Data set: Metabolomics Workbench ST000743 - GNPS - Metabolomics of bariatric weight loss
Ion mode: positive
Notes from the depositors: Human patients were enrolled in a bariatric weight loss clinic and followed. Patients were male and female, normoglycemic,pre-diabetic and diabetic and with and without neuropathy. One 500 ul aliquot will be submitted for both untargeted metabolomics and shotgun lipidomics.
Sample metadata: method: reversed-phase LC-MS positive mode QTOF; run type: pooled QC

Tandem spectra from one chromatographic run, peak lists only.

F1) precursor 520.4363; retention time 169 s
over 60%: 503.4142 | 25 to 60%: 520.4386 | 5 to 25%: 184.0731 223.1747 239.1643 240.1719 251.2023 279.2173 279.2343 443.2629 467.3932 485.4067 503.3127 | up to 5%: 205.1545 237.1870 240.1591 251.2160 257.1832 333.2621 355.2500 419.3220

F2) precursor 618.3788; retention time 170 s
over 60%: 618.3728 | 5 to 25%: 88.1129 338.2430 | up to 5%: 88.0777 337.2369 339.2463 340.2628 411.1840 455.3343 531.2715 558.3634 559.1675 560.3849

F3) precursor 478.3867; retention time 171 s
over 60%: 478.3932 | 25 to 60%: 88.1135 | 5 to 25%: 418.3878 443.3517 | up to 5%: 59.0632 155.1426 442.3825 443.3731 450.2020 460.1994

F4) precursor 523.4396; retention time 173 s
over 60%: 523.4359 | 25 to 60%: 505.4261 | 5 to 25%: 184.0750 237.1855 279.2349 319.2339 469.3935 470.4096 487.4064 487.4329 488.4240 506.4224 506.4424 | up to 5%: 59.0636 95.0875 147.1199 201.1598 207.1806 223.1674 343.2650 386.3103 391.3589 459.4242 463.2880 463.3047 469.4128 470.3781 470.4271 488.4045 488.4498

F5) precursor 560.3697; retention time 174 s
over 60%: 560.3770 | 5 to 25%: 501.2940 501.3144 | up to 5%: 104.1053 355.3208 355.3341 418.3831 500.3105 524.2277 542.4330 542.4758 543.4509

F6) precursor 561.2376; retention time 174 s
over 60%: 561.2387 | 5 to 25%: 502.3079 | up to 5%: 59.0629 104.1099 356.3246 379.3004 405.4031 501.3118

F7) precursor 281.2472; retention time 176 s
over 60%: 150.0270 151.0281 | 25 to 60%: 149.0231 | 5 to 25%: 206.0865 207.0939 | up to 5%: 66.0472 121.0316 122.0319 263.2418

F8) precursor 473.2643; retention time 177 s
over 60%: 473.2654 | 5 to 25%: 59.0622 88.1142 | up to 5%: 420.3898

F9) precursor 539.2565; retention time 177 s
over 60%: 539.2590 | 5 to 25%: 107.0537 159.0784 175.0144 184.0730 231.0757 504.3885 521.4219 522.4222 | up to 5%: 79.0526 91.0529 104.1128 115.0574 129.0760 131.0477 131.0859 163.1377 185.0793 224.1670 253.1293 261.1182 297.2345 317.1965 361.2766 389.1472 479.1991 483.1822 483.2020 503.4052 521.3708 521.4514

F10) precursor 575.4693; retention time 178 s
over 60%: 575.4666 | 25 to 60%: 433.1539 557.4622 | 5 to 25%: 149.0232 205.0876 279.1577 280.1577 433.3214 539.4506 | up to 5%: 59.0634 150.0255 171.1022 177.1543 206.0882 229.1888 265.2166 279.1111 279.2203 295.2224 321.0289 335.1719 335.1903 377.0812 387.3637 389.3442 397.3127 403.3652 433.3589 441.3950 447.3649 459.3917 463.3677 475.4009 511.4562 515.3553 521.4236

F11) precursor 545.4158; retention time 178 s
over 60%: 435.1698 | 25 to 60%: 229.0023 545.4212 | 5 to 25%: 183.0415 379.1102 | up to 5%: 165.0315

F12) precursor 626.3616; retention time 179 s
over 60%: 626.3632 | 25 to 60%: 433.3688 609.4062 | 5 to 25%: 88.1124 167.0701 566.3490 609.4487 | up to 5%: 235.1371 279.2297 283.2535 301.1338 311.2171 563.3535 566.1827 568.3907 573.4382 573.4840 591.4508 591.4907 591.5081 609.2782 609.4859 609.5188 624.3719

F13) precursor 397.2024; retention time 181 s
over 60%: 397.2025 | 25 to 60%: 119.0860 | 5 to 25%: 59.0626 119.0280 133.0669 147.1117 263.1242 347.2872 365.3034 | up to 5%: 119.1243 119.1404 135.0741 263.1357

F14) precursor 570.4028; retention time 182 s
over 60%: 377.3378 | 25 to 60%: 570.4073 | 5 to 25%: 401.3502 499.4497 517.3614 517.4463 517.4696 535.4523 535.4760 553.3652 553.3887 553.4704 553.4923 | up to 5%: 443.3604

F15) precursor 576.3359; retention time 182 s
over 60%: 531.2819 576.3440 | 25 to 60%: 558.4509 | 5 to 25%: 119.0880 150.0251 171.1023 263.1394 279.1671 280.1632 411.1721 522.4328 540.4540 558.4716 | up to 5%: 59.0618 97.1033 133.0677 149.0206 261.1179 263.1208 410.3047 540.4710

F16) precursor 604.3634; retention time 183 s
over 60%: 587.3159 | 25 to 60%: 531.2791 544.3646 | 5 to 25%: 323.2916 324.2816 397.2040 435.1732 441.3316 455.3134 531.2509 587.3381 587.3693 587.3932 | up to 5%: 74.0955 88.1173 305.2734 323.2641 436.1807

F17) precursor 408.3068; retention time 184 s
over 60%: 149.0221 391.2812 408.3087 | 25 to 60%: 250.1755 | 5 to 25%: 71.0863 164.1107 167.0327 195.1307 220.1676 221.1765 261.1570 266.1726 279.1627 362.3035 390.3489 391.3437 406.2920 | up to 5%: 57.0710 81.0192 136.0730 178.1230 195.1189 206.1484 222.1783 248.1531 249.1725 373.2302

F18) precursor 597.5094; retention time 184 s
over 60%: 219.1720 579.4980 | 25 to 60%: 562.4859 | 5 to 25%: 263.2484 281.2461 301.1982 317.2669 319.2259 392.3768 419.3531 429.3723 544.4594 544.4812 561.4992 562.5136 580.4970 580.5209 | up to 5%: 121.1037 203.1422 263.2390 404.3546 407.3825 537.2839 543.4717 562.4371 562.5305 577.6771

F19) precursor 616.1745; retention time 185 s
over 60%: 616.1779 | 5 to 25%: 557.1594 | up to 5%: 199.0201 282.2544 317.2782 557.1268 580.4961 581.4929 599.4917 599.5245

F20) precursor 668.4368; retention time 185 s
over 60%: 668.4370 | 5 to 25%: 59.0609 | up to 5%: 389.2713 608.2736 608.3416

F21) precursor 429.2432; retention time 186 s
over 60%: 429.2408 | 5 to 25%: 165.0887 281.2443 308.2578 376.3619 394.3767 | up to 5%: 59.0613 88.1128 98.1050 149.0192 165.0943 177.0390 394.3507

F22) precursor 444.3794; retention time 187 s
over 60%: 310.2161 | 25 to 60%: 323.2284 324.2283 409.3675 | 5 to 25%: 59.0611 309.2109 335.2968 345.2821 363.3724 381.3781 384.2404 395.3205 409.2699 409.3920 427.3235 427.3714 | up to 5%: 95.0852 100.1108 147.1129 167.1408 309.2350 381.3630 391.3602

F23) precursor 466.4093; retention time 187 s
over 60%: 449.3858 466.4062 | 5 to 25%: 89.0616 133.0875 239.1472 279.2442 413.3494 431.2538 431.3572 447.9761 | up to 5%: 177.1148 255.2674 287.2730 294.3129 299.3115 323.2285 324.2227 403.3509 406.2299 406.2429

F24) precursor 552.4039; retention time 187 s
over 60%: 552.4082 | 25 to 60%: 184.0732 | 5 to 25%: 119.0841 494.2332 534.3884 534.4679 535.3497 535.4374 | up to 5%: 59.0630 86.0990 133.0655 274.2793 455.1367 476.2193 476.2444 494.2623 499.3984 516.4448 517.3958 534.3569 534.4173 534.4405 535.3901

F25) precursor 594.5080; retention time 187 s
over 60%: 559.4723 577.4842 | 5 to 25%: 279.2353 477.4030 523.4524 541.4567 594.5039 | up to 5%: 307.1064 363.1745 364.1829 389.3612 391.3438 391.3624 401.3295 405.3677 405.3845 431.3857 447.3448 449.3576 463.3785 513.4714

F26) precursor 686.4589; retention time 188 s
over 60%: 391.2841 | 25 to 60%: 279.1562 | 5 to 25%: 149.0208 167.0301 205.0883 261.1478 408.3268 433.2509 645.4698 669.5038 686.4507 | up to 5%: 113.1320 167.0398 214.0854 219.1738 370.1992 408.2868 429.3040 645.4321 651.3467 651.5124 669.4900

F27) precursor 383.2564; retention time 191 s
over 60%: 323.2249 383.2530 | up to 5%: 301.1428 324.2339 341.2372

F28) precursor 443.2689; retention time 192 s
over 60%: 323.2252 443.2677 | 25 to 60%: 309.2110 383.2473 | up to 5%: 324.2284 341.2382

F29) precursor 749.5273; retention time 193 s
over 60%: 689.5002 749.5280 | 25 to 60%: 629.4777 | 5 to 25%: 367.2794 405.2278 465.2509 615.4617 | up to 5%: 391.2132 437.2578 629.3751 707.4968

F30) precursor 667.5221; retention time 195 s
over 60%: 667.5192 | 5 to 25%: 309.2100 323.2257 607.5005 | up to 5%: 59.0694 301.1423 327.2201 383.2439 415.2762 607.3844 665.4155
